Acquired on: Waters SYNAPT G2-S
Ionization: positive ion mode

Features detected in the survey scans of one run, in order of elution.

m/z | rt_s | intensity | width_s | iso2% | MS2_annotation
212.970 | 722 | 1.5e4 | 39 | - |
507.261 | 722 | 1.3e4 | 26 | - |
341.304 | 727 | 8.4e4 | 34 | - |
623.314 | 727 | 4.8e4 | 30 | - |
385.233 | 727 | 3.0e4 | 21 | - |
802.531 | 727 | 2.8e4 | 39 | - |
583.321 | 727 | 2.8e4 | 30 | - |
476.279 | 727 | 1.8e4 | 21 | - |
367.261 | 727 | 1.5e4 | 39 | - |
403.283 | 727 | 1.3e4 | 56 | - |
471.306 | 727 | 1.1e4 | 26 | - |
778.531 | 731 | 3.4e4 | 39 | - |
466.297 | 731 | 2.2e4 | 14 | - |
361.233 | 731 | 1.6e4 | 17 | - |
397.161 | 731 | 1.5e4 | 35 | - |
564.303 | 736 | 5.3e5 | 12 | 4 | C28H48NNaO7P+
505.230 | 736 | 7.4e4 | 14 | - |
500.275 | 736 | 4.2e4 | 21 | - |
439.318 | 736 | 1.2e4 | 17 | - |
518.322 | 739 | 6.2e5 | 14 | 5 | LPC 18:3, C26H48NO7P [M+H]+
540.303 | 739 | 1.8e5 | 14 | - |
397.308 | 739 | 2.2e4 | 26 | - |
506.323 | 739 | 2.0e4 | 18 | - |
383.329 | 739 | 1.6e4 | 18 | - |
427.319 | 739 | 1.5e4 | 18 | - |
371.293 | 739 | 1.4e4 | 18 | - |
494.322 | 744 | 2.4e6 | 16 | 4 |
385.272 | 744 | 6.7e5 | 12 | - |
664.343 | 744 | 4.8e5 | 12 | - |
516.304 | 744 | 3.1e5 | 26 | - |
476.312 | 744 | 7.7e4 | 16 | - |
457.231 | 744 | 4.3e4 | 16 | - |
413.303 | 744 | 3.3e4 | 16 | - |
521.340 | 748 | 1.8e6 | 16 | - |
184.073 | 748 | 1.2e6 | 18 | 1 |
502.326 | 748 | 1.8e5 | 21 | - |
332.330 | 748 | 5.6e4 | 18 | - |
125.000 | 748 | 3.6e4 | 18 | - |
568.337 | 752 | 6.8e6 | 16 | 7 |
544.337 | 752 | 4.6e6 | 12 | 6 | LPC 20:4, C28H50NO7P [M+H]+
502.290 | 752 | 3.7e6 | 16 | - |
484.280 | 752 | 7.9e5 | 12 | - |
482.322 | 752 | 6.0e5 | 16 | - |
361.272 | 752 | 4.1e5 | 12 | - |
524.272 | 752 | 3.1e5 | 16 | - |
550.326 | 752 | 2.0e5 | 16 | - |
284.330 | 752 | 1.9e5 | 12 | - |
567.322 | 752 | 4.9e4 | 25 | - |
481.230 | 752 | 4.9e4 | 12 | - |
337.272 | 752 | 3.8e4 | 12 | - |
479.294 | 752 | 3.5e4 | 16 | - |
269.225 | 752 | 2.8e4 | 21 | - |
507.245 | 752 | 1.8e4 | 12 | - |
203.179 | 752 | 1.2e4 | 16 | - |
483.246 | 757 | 7.7e4 | 21 | - |
524.367 | 757 | 1.1e4 | 21 | - |
508.337 | 761 | 7.4e5 | 17 | - |
583.321 | 761 | 6.7e4 | 52 | - |
565.311 | 761 | 6.6e4 | 52 | - |
623.313 | 761 | 6.0e4 | 26 | 7 |
608.309 | 761 | 5.0e4 | 25 | - |
357.169 | 761 | 1.9e4 | 17 | - |
303.231 | 761 | 1.6e4 | 30 | - |
239.091 | 761 | 1.5e4 | 17 | - |
385.272 | 766 | 1.0e5 | 25 | - |
363.288 | 766 | 3.4e4 | 17 | - |
599.436 | 766 | 2.2e4 | 30 | - |
506.311 | 766 | 1.4e4 | 34 | - |
496.338 | 769 | 5.3e6 | 17 | 5 | LPC 16:0, C24H50NO7P [M+H]+
454.291 | 769 | 2.5e6 | 17 | - | LPE 16:0, C21H44NO7P [M+H]+
436.281 | 769 | 1.1e6 | 21 | - |
313.273 | 769 | 1.1e6 | 17 | - |
518.319 | 769 | 4.7e5 | 17 | - | C24H50NNaO7P+
478.327 | 769 | 2.1e5 | 17 | - |
155.010 | 769 | 1.0e4 | 26 | - |
570.280 | 774 | 8.3e5 | 16 | 5 |
552.269 | 774 | 1.6e5 | 12 | - |
592.262 | 774 | 1.5e5 | 16 | - |
534.293 | 774 | 1.2e5 | 12 | 11 |
459.247 | 774 | 4.9e4 | 30 | - |
311.236 | 774 | 3.2e4 | 12 | - |
465.237 | 774 | 2.6e4 | 25 | - |
608.235 | 774 | 1.7e4 | 16 | - |
301.215 | 774 | 1.4e4 | 21 | - |
293.225 | 774 | 1.4e4 | 16 | - |
522.354 | 778 | 8.5e6 | 12 | 8 | LPC 18:1, C26H52NO7P [M+H]+
480.307 | 778 | 1.3e6 | 17 | 4 | LPE 18:1, C23H46NO7P [M+H]+
504.342 | 778 | 4.3e5 | 12 | - |
339.288 | 778 | 3.9e5 | 17 | - |
104.107 | 778 | 1.3e5 | 21 | - |
502.288 | 778 | 9.7e4 | 17 | - |
106.050 | 778 | 4.0e4 | 25 | - |
530.321 | 778 | 1.1e4 | 17 | - |
482.358 | 782 | 6.9e5 | 12 | - |
544.335 | 782 | 3.9e5 | 12 | - |
546.280 | 782 | 3.2e5 | 12 | 5 |
560.308 | 782 | 1.0e5 | 16 | 11 |
528.269 | 782 | 8.3e4 | 12 | - |
568.262 | 782 | 6.4e4 | 12 | - |
361.272 | 782 | 4.4e4 | 16 | - |
